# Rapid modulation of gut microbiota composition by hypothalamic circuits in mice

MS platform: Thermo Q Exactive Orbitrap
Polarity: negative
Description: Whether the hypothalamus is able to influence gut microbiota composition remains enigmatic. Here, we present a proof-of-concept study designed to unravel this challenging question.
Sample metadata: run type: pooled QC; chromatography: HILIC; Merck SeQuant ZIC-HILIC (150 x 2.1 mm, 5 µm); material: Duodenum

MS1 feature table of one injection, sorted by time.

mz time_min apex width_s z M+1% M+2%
142.9251 3.03 3.1e4 29 - - -
172.9114 3.09 7.8e5 13 - - -
182.9815 3.09 3.8e5 104 - - -
316.7395 3.09 2.9e5 13 - - -
111.9765 3.09 2.7e5 13 - - -
318.9321 3.09 2.5e5 13 - - -
624.2536 3.09 2.3e5 13 - - -
110.9742 3.09 1.4e5 19 - - -
182.9756 3.09 8.2e4 29 - - -
485.2209 3.09 6.6e4 26 - - -
183.0570 3.09 6.4e4 91 - - -
479.1925 3.09 6.1e4 20 - - -
294.0290 3.09 5.5e4 26 - - -
135.0327 3.14 3.1e5 29 - - -
224.8039 3.14 1.9e5 16 - - -
226.8017 3.14 1.3e5 13 - - -
229.0860 3.14 3.6e4 26 - - -
327.2339 3.14 3.0e4 29 - - -
433.2079 3.19 7.7e4 19 - - -
512.3085 3.25 6.4e5 23 1 33 -
223.0651 3.25 3.9e5 19 - - -
305.0813 3.25 1.4e5 13 - - -
409.1504 3.25 1.0e5 13 - - -
545.2778 3.30 7.1e5 10 1 29 -
245.0126 3.30 6.2e5 13 - - -
528.2627 3.30 6.0e5 10 1 34 -
246.9923 3.30 5.9e5 16 - - -
320.1173 3.30 5.6e5 13 - - -
128.0705 3.30 3.9e5 19 - - -
527.2673 3.30 3.8e5 19 - - -
378.1594 3.30 3.1e5 13 - - -
261.0071 3.30 2.0e5 16 - - -
364.1799 3.30 1.9e5 13 - - -
308.1174 3.30 1.9e5 16 - - -
294.1016 3.30 1.4e5 13 - - -
556.3327 3.30 1.4e5 16 - - -
339.2003 3.30 1.1e5 13 - - -
160.0626 3.30 1.0e5 26 - - -
69.0095 3.30 8.7e4 33 - - -
293.1785 3.30 8.3e4 16 - - -
79.9558 3.30 8.2e4 20 - - -
373.1735 3.30 7.4e4 23 - - -
106.0058 3.30 6.1e4 97 - - -
719.4669 3.30 4.7e4 16 - - -
453.3048 3.30 4.3e4 169 - - -
151.0161 3.30 4.2e4 75 - - -
168.0314 3.30 3.8e4 29 - - -
515.2871 3.35 6.6e5 10 - - -
247.0031 3.35 5.9e5 13 - - -
531.2989 3.35 5.8e5 10 - - -
220.9628 3.35 4.3e5 13 - - -
296.9814 3.35 4.1e5 13 - - -
134.8960 3.35 3.7e5 16 - - -
218.0133 3.35 2.9e5 13 - - -
554.3166 3.35 2.7e5 13 - - -
124.5755 3.35 2.7e5 13 - - -
130.9312 3.35 2.4e5 20 - - -
265.1476 3.35 2.3e5 13 - - -
183.0070 3.35 2.3e5 13 - - -
63.9926 3.35 2.2e5 13 - - -
339.0546 3.35 2.1e5 13 - - -
120.9979 3.35 2.1e5 13 - - -
318.1021 3.35 2.1e5 13 - - -
508.3275 3.35 2.0e5 13 - - -
84.0097 3.35 2.0e5 16 - - -
310.9318 3.35 1.9e5 13 - - -
122.9771 3.35 1.8e5 13 - - -
445.2084 3.35 1.8e5 13 - - -
302.1358 3.35 1.7e5 16 - - -
325.1844 3.35 1.7e5 13 - - -
484.2740 3.35 1.7e5 10 - - -
165.0237 3.35 1.7e5 10 - - -
690.3192 3.35 1.6e5 16 - - -
174.0240 3.35 1.6e5 13 - - -
547.2945 3.35 1.6e5 13 - - -
349.0026 3.35 1.6e5 10 - - -
133.0519 3.35 1.6e5 23 - - -
334.1332 3.35 1.5e5 16 - - -
72.9933 3.35 1.5e5 16 - - -
379.2131 3.35 1.4e5 10 - - -
100.0050 3.35 1.4e5 19 - - -
82.9466 3.35 1.4e5 16 - - -
444.2069 3.35 1.3e5 13 - - -
136.8929 3.35 1.3e5 13 - - -
145.0518 3.35 1.3e5 23 - - -
311.1688 3.35 1.2e5 13 - - -
166.0157 3.35 1.2e5 46 - - -
393.1953 3.35 1.2e5 16 - - -
273.0076 3.35 1.0e5 10 - - -
529.2838 3.35 1.0e5 16 - - -
126.0210 3.35 9.6e4 36 - - -
167.0359 3.35 9.0e4 29 - - -
406.1545 3.35 8.8e4 13 - - -
191.0205 3.35 8.3e4 13 - - -
145.0155 3.35 8.3e4 13 - - -
84.9436 3.35 7.9e4 16 - - -
251.0595 3.35 7.6e4 16 - - -
156.0063 3.35 7.4e4 39 - - -
114.0209 3.35 7.3e4 36 - - -
162.8952 3.35 7.2e4 13 - - -
138.9719 3.35 6.7e4 23 - - -
62.9853 3.35 6.2e4 23 - - -
225.0884 3.35 5.7e4 26 - - -
165.0205 3.35 4.9e4 23 - - -
244.9856 3.35 4.8e4 75 - - -
92.9755 3.35 4.4e4 39 - - -
152.9876 3.35 3.9e4 26 - - -
241.0124 3.41 7.3e5 13 - - -
91.0019 3.41 5.6e5 39 - - -
164.9873 3.41 5.5e5 16 - - -
169.0516 3.41 4.9e5 39 - - -
235.0494 3.41 4.9e5 13 - - -
196.0081 3.41 4.0e5 13 - - -
308.1537 3.41 3.5e5 20 - - -
238.0216 3.41 3.0e5 13 - - -
159.0310 3.41 3.0e5 16 - - -
231.9320 3.41 2.9e5 23 - - -
259.0224 3.41 2.7e5 13 - - -
318.1130 3.41 2.6e5 10 - - -
218.9973 3.41 2.6e5 13 - - -
243.0092 3.41 2.4e5 13 - - -
262.0679 3.41 2.3e5 16 - - -
695.4682 3.41 2.1e5 26 1 47 -
161.0465 3.41 2.0e5 16 - - -
167.0394 3.41 1.7e5 13 - - -
116.9085 3.41 1.6e5 20 - - -
723.4989 3.41 1.5e5 26 1 40 -
208.9863 3.41 1.5e5 13 - - -
225.0447 3.41 1.4e5 20 - - -
118.9054 3.41 1.3e5 19 - - -
139.0049 3.41 1.3e5 19 - - -
190.0190 3.41 1.1e5 13 - - -
163.0623 3.41 7.5e4 16 - - -
395.2083 3.41 7.2e4 23 - - -
137.0005 3.41 6.4e4 29 - - -
160.8981 3.41 5.7e4 23 - - -
183.0341 3.41 5.0e4 13 - - -
85.0048 3.41 5.0e4 95 - - -
120.9026 3.41 4.3e4 16 - - -
157.0518 3.41 3.2e4 26 - - -
128.9843 3.41 2.9e4 46 - - -
687.3560 3.46 6.8e5 13 1 36 -
467.1921 3.46 6.1e5 13 1 27 -
144.0677 3.46 5.4e5 16 - - -
170.0470 3.46 2.3e5 13 - - -
189.0543 3.46 1.1e5 13 - - -
697.4834 3.46 9.4e4 33 - - -
115.0413 3.46 4.3e4 59 - - -
99.9268 3.46 2.9e4 29 - - -
251.0521 3.52 3.8e5 16 - - -
239.0774 3.52 3.2e5 10 - - -
116.0367 3.52 1.8e5 23 - - -
182.0235 3.52 1.4e5 13 - - -
263.0382 3.52 8.4e4 23 - - -
74.0249 3.52 6.0e4 13 - - -
131.0726 3.52 5.3e4 30 - - -
188.0363 3.52 5.1e4 13 - - -
278.9858 3.52 4.9e4 17 - - -
158.9921 3.52 2.7e4 59 - - -
91.0013 3.57 5.5e5 16 - - -
131.0361 3.57 3.1e5 30 - - -
71.0139 3.57 2.3e5 13 - - -
113.0257 3.57 1.2e5 43 - - -
276.9887 3.57 8.3e4 13 - - -
101.0254 3.57 6.4e4 17 - - -
492.2263 3.57 4.5e4 20 - - -
203.9979 3.57 4.2e4 20 - - -
232.0463 3.57 4.2e4 26 - - -
251.0411 3.57 3.9e4 23 - - -
257.0779 3.57 3.1e4 16 - - -
414.0649 3.62 2.1e5 10 - - -
286.0415 3.62 1.4e5 20 - - -
247.0629 3.62 1.3e5 26 - - -
850.3695 3.62 1.2e5 20 1 54 -
187.0428 3.62 9.1e4 39 - - -
155.8754 3.62 7.2e4 46 - - -
161.0274 3.62 6.0e4 16 - - -
115.0221 3.62 5.3e4 23 - - -
164.0478 3.62 4.4e4 23 - - -
110.0260 3.62 3.0e4 29 - - -
134.0506 3.62 2.0e4 16 - - -
671.4660 3.68 2.6e5 33 1 45 -
330.0242 3.68 2.6e5 16 - - -
194.0427 3.68 2.3e5 10 - - -
699.4994 3.68 2.2e5 39 1 50 -
268.0307 3.68 1.8e5 26 - - -
192.0346 3.68 1.5e5 13 - - -
91.9907 3.68 1.3e5 20 - - -
236.0054 3.68 1.1e5 16 - - -
485.1659 3.68 8.2e4 13 - - -
398.1309 3.68 5.2e4 20 - - -
157.8733 3.68 5.0e4 33 - - -
192.0676 3.68 3.2e4 36 - - -
246.0670 3.68 3.2e4 20 - - -
174.0418 3.68 2.8e4 23 - - -
134.8663 3.74 6.9e5 36 - - -
131.0475 3.74 6.8e5 13 - - -
150.0363 3.74 5.0e5 16 - - -
232.0653 3.74 5.0e5 13 - - -
136.8644 3.74 3.4e5 36 - - -
